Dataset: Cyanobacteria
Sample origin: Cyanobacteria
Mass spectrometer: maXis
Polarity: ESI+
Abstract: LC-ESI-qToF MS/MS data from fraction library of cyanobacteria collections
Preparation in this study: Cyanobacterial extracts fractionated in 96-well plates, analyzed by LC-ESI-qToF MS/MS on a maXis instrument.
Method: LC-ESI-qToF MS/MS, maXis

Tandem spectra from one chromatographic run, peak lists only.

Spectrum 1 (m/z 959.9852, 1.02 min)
strong, above 50% of base peak: 626.6799,849.7612,881.5632,902.9617,952.5744

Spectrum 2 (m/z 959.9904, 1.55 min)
strong, above 50% of base peak: 279.1622,444.8546,649.6099,714.7037,794.8265,795.5447,797.9151,810.7145,835.9803,891.9605

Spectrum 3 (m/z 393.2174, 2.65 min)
strong, above 50% of base peak: 149.0240 | medium, 10-50%: 160.9932,171.0378,197.0372,212.0501,234.1105,267.0461,296.0867,309.1501,373.2312

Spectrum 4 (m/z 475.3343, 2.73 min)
strong, above 50% of base peak: 159.9824,161.0614,183.9385,263.0904,290.8608,360.8907,366.8921,394.0546,406.1948,413.1263

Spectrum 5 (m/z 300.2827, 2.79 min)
strong, above 50% of base peak: 162.9727,239.2356,240.9875,257.2441 | medium, 10-50%: 143.0701,171.0327,180.0408,180.9819,191.0749,222.1268

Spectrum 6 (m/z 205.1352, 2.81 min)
strong, above 50% of base peak: 205.1313 | medium, 10-50%: 178.1207 | weak, below 10%: 162.9691,166.1418,167.0022,179.1240,180.1221,196.1264,199.0032,203.0888

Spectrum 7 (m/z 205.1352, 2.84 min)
strong, above 50% of base peak: 178.1195 | medium, 10-50%: 179.1242 | weak, below 10%: 162.9710,175.0877,196.1295

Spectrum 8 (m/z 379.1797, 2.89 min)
strong, above 50% of base peak: 183.1472 | medium, 10-50%: 156.1382,377.1606 | weak, below 10%: 109.0596,184.1517,194.1320,205.1328,260.9935,293.1324,298.1243

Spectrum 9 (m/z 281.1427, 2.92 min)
strong, above 50% of base peak: 205.1310 | medium, 10-50%: 178.1213,206.1333 | weak, below 10%: 101.0614,107.0840,134.9923,162.9743,177.0892,201.0661,270.1314

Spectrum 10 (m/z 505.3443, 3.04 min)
strong, above 50% of base peak: 139.0053,139.0475,186.0089,207.1039,232.0882,234.9863,294.1416,319.1527,349.9514,365.0458

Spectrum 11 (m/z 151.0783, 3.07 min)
strong, above 50% of base peak: 135.1039 | medium, 10-50%: 93.0738,120.0813,121.0885,125.0933,131.9988,134.0959,136.1099,145.0164,149.1358

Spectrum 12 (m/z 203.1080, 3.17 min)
strong, above 50% of base peak: 116.9294,122.0914,132.9700,141.0541,145.9286,162.9714,166.9533,179.1208,185.0983,193.0107

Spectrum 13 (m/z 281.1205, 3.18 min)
strong, above 50% of base peak: 203.1032 | medium, 10-50%: 101.0043,204.1083,205.1325,221.1177 | weak, below 10%: 207.0983,209.0560,243.1118,261.1125,279.1186

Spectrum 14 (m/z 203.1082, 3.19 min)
strong, above 50% of base peak: 162.9700,178.1184 | medium, 10-50%: 137.0579,141.0564,151.0350,159.9674,163.1137,172.1118,172.8148,201.0154

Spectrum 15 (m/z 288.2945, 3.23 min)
strong, above 50% of base peak: 145.1233,219.1045 | medium, 10-50%: 121.0449,125.0089,152.0174,181.1320,221.1138,225.1057,229.1302,273.2189

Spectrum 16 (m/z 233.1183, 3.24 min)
strong, above 50% of base peak: 107.0532,121.0646,133.0964,144.0525,145.0717,153.0570,171.1161,182.9200,194.0878,203.9945

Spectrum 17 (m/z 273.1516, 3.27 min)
strong, above 50% of base peak: 145.0982,181.0250,191.0421,230.1274,251.1052,271.1908 | medium, 10-50%: 158.9549,160.1312,225.1008,242.1418

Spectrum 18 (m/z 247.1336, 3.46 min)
strong, above 50% of base peak: 147.0178,166.9978,167.0672,173.0721,204.1043,209.0656,220.1659,225.0856,229.0708,245.0772

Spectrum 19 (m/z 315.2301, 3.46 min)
strong, above 50% of base peak: 213.1684,247.1274,313.1750,313.2085 | medium, 10-50%: 137.0632,152.9518,160.1167,171.0699,237.1400,300.1564

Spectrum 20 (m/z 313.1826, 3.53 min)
strong, above 50% of base peak: 158.9706,201.1321,203.0019,219.1073,237.1113,265.1779,276.1759,281.0871,311.1588,311.3535

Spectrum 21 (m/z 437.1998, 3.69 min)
strong, above 50% of base peak: 437.1934 | medium, 10-50%: 435.2348 | weak, below 10%: 133.1021,139.0716,158.9678,223.0955,264.9572,333.1640,354.2171,415.1975

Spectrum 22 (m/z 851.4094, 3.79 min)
strong, above 50% of base peak: 437.1940 | medium, 10-50%: 438.1967,439.1933 | weak, below 10%: 395.1708,407.6615,453.1604,454.1658,685.4167,709.8775,808.1292

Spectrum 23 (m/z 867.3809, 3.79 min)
strong, above 50% of base peak: 453.1670 | medium, 10-50%: 454.1644,455.1661 | weak, below 10%: 179.1027,437.1904,441.2608,456.1621,527.7620,636.2350,676.8476

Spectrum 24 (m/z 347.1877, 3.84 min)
strong, above 50% of base peak: 345.1667 | medium, 10-50%: 136.9698,150.1052,191.1057,201.0865,221.1114,224.9748,247.1241,321.2335,345.2389

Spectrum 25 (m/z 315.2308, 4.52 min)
strong, above 50% of base peak: 315.2263 | medium, 10-50%: 113.0633,230.8875,313.1500,313.2084 | weak, below 10%: 120.0491,187.1270,204.0009,225.0736,274.0420

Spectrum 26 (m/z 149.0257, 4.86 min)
strong, above 50% of base peak: 120.0817,134.0966,135.1026 | medium, 10-50%: 122.0960,124.0165,126.1172,130.0088,132.0024,136.1047,149.0256

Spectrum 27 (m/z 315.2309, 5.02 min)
strong, above 50% of base peak: 313.2151,313.2261 | medium, 10-50%: 101.9495,135.9650,145.1026,158.9620,269.9382,272.9742,273.0739,303.1581

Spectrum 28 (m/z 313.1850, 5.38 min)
strong, above 50% of base peak: 135.0887,158.9689,161.0935,177.0459,221.0947,223.2272,232.9276,243.9457,265.1848,286.1747

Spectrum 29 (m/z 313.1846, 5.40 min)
strong, above 50% of base peak: 136.9804,158.9665,171.0032,201.0821,221.1126,231.9994,248.1504,259.0926,265.7913,311.1607

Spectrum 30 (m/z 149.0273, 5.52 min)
strong, above 50% of base peak: 120.0812,134.0951,135.1040 | medium, 10-50%: 88.0161,105.9588,107.0257,116.9954,118.0049,130.9689,133.9600

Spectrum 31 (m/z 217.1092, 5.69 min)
strong, above 50% of base peak: 97.9919,138.9344,148.9725,157.0754,160.1177,175.0868,185.0785,187.0491,189.1013,201.1385

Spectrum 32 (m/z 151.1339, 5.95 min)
strong, above 50% of base peak: 135.1029 | medium, 10-50%: 97.9348,121.0851,123.1000,134.0962,136.1059,146.0963,151.1325 | weak, below 10%: 97.9900,132.0091

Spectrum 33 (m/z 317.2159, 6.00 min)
strong, above 50% of base peak: 315.2242 | medium, 10-50%: 239.1649,315.1792 | weak, below 10%: 143.8776,185.0977,191.9747,241.1570,242.9744,315.0981,315.3099

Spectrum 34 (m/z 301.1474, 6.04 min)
strong, above 50% of base peak: 91.0611,121.9679,161.1318,239.1127,240.9914,253.2488,254.2092,280.2448,285.1794,299.1666

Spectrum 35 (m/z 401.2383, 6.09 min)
strong, above 50% of base peak: 163.0752,192.1515,230.0914,237.9297,283.2648,335.1280,344.2011,361.1511,398.2365,399.2784

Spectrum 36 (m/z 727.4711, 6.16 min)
strong, above 50% of base peak: 111.0789,147.0781,306.2233,413.2375,419.1850,420.8244,457.2163,542.9053,659.7899,723.5160

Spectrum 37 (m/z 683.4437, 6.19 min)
strong, above 50% of base peak: 110.1061,141.0881,171.0651,215.0878,304.9649,307.2000,341.1761,348.8234,403.2416,482.8331

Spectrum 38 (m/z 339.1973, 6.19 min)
strong, above 50% of base peak: 339.1933 | medium, 10-50%: 142.9069,301.1411,337.1722 | weak, below 10%: 165.1287,195.1189,293.2143,299.1616,303.2298,337.1157

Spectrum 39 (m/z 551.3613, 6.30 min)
strong, above 50% of base peak: 551.3547 | weak, below 10%: 176.0753,243.1325,258.8687,322.2918,367.6506,486.9541,512.7370,528.4940,539.9998

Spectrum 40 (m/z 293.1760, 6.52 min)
strong, above 50% of base peak: 293.1719 | medium, 10-50%: 149.0224,160.1325 | weak, below 10%: 141.1094,157.0931,158.9649,181.0487,229.1597,273.2187,291.1919

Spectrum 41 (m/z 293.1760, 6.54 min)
strong, above 50% of base peak: 293.1719 | medium, 10-50%: 160.1326 | weak, below 10%: 142.1205,145.1041,149.0219,158.9657,163.1121,165.1056,181.0477,291.2251

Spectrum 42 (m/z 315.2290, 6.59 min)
strong, above 50% of base peak: 315.2244 | medium, 10-50%: 313.2057 | weak, below 10%: 111.1210,131.0411,156.0860,215.1167,274.1939,279.1755,286.3025,310.1643

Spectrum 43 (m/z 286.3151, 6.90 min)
strong, above 50% of base peak: 97.0630,169.1023,201.1032,213.1068,217.0847,220.9361,233.1512,284.1942,284.2942,284.3296

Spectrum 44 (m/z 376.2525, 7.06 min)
strong, above 50% of base peak: 128.9576,189.0913,265.1280,299.1665,302.1407,309.2054,311.2396,316.2305,325.9433,360.2298

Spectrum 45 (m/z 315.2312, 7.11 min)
strong, above 50% of base peak: 116.0703,117.0672,123.1138,173.1315,183.1353,208.0789,210.1075,211.0315,240.1669,281.2058

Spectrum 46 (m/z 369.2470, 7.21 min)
strong, above 50% of base peak: 367.2259 | medium, 10-50%: 153.0988,156.1374,286.1192,299.2044,327.1941,331.2495,339.1862,355.1529,355.1979

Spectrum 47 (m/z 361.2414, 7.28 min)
strong, above 50% of base peak: 315.1934 | medium, 10-50%: 232.1420,234.1576,235.1281,275.1615,303.1881,314.1824,316.1943,343.2247,359.2191

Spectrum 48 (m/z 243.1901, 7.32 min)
strong, above 50% of base peak: 186.1146,228.1623 | medium, 10-50%: 157.0760,171.0900,187.1208,200.1348,201.1387,213.1375,214.1398,229.1620

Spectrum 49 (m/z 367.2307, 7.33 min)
strong, above 50% of base peak: 119.0888,223.0677,245.1854,257.0317,288.3277,309.0908,365.0381,365.1261,365.1880,365.2206

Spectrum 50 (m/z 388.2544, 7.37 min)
strong, above 50% of base peak: 219.0982,259.1320 | medium, 10-50%: 149.0943,194.1153,220.1016,260.1315,276.1173,320.2267,385.2347,386.2374

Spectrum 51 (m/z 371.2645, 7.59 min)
strong, above 50% of base peak: 369.2399,369.2859 | medium, 10-50%: 167.0294,169.1010,231.8416,302.8657,327.2316,346.1037,354.0714,369.1846

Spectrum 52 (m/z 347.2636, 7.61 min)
strong, above 50% of base peak: 345.2380 | medium, 10-50%: 129.9848,133.1047,145.0994,193.0816,193.1063,204.1525,267.2271,287.2058,345.1487

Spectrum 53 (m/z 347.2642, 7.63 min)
strong, above 50% of base peak: 203.1073,218.1837,225.9887,248.1626,307.1959,343.2201,344.2329,344.2883,345.0974,345.2390

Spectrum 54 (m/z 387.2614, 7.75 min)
strong, above 50% of base peak: 299.1619 | medium, 10-50%: 123.0403,217.1191,258.1569,271.1675,300.1637,301.1705,369.2388,385.2428,385.2859

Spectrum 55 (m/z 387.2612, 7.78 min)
strong, above 50% of base peak: 299.1619 | medium, 10-50%: 181.0837,217.1192,218.1263,258.1551,275.1684,300.1623,369.2397 | weak, below 10%: 298.1436,385.2329

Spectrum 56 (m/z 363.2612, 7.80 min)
strong, above 50% of base peak: 275.1619 | medium, 10-50%: 234.1589,276.1653,345.2372,346.2469 | weak, below 10%: 137.1358,226.9494,247.1634,277.2128,322.2724

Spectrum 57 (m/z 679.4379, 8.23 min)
strong, above 50% of base peak: 255.1314,321.1364,336.9455,379.2490,424.8939,472.9068,582.3751,613.4210,643.1769,677.4050

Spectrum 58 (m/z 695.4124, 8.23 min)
strong, above 50% of base peak: 149.1295,200.9568,267.1802,349.9332,356.9288,373.1854,420.8836,422.9560,548.3497,616.3224

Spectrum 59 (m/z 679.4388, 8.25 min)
strong, above 50% of base peak: 139.0744,150.1276,269.0963,292.1560,361.2806,369.2404,381.2592,401.2371,406.9453,676.7610

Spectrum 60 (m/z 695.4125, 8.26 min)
strong, above 50% of base peak: 219.1304,240.0844,284.9124,288.9168,303.1935,485.2854,487.9323,512.0113,563.2305,693.4595
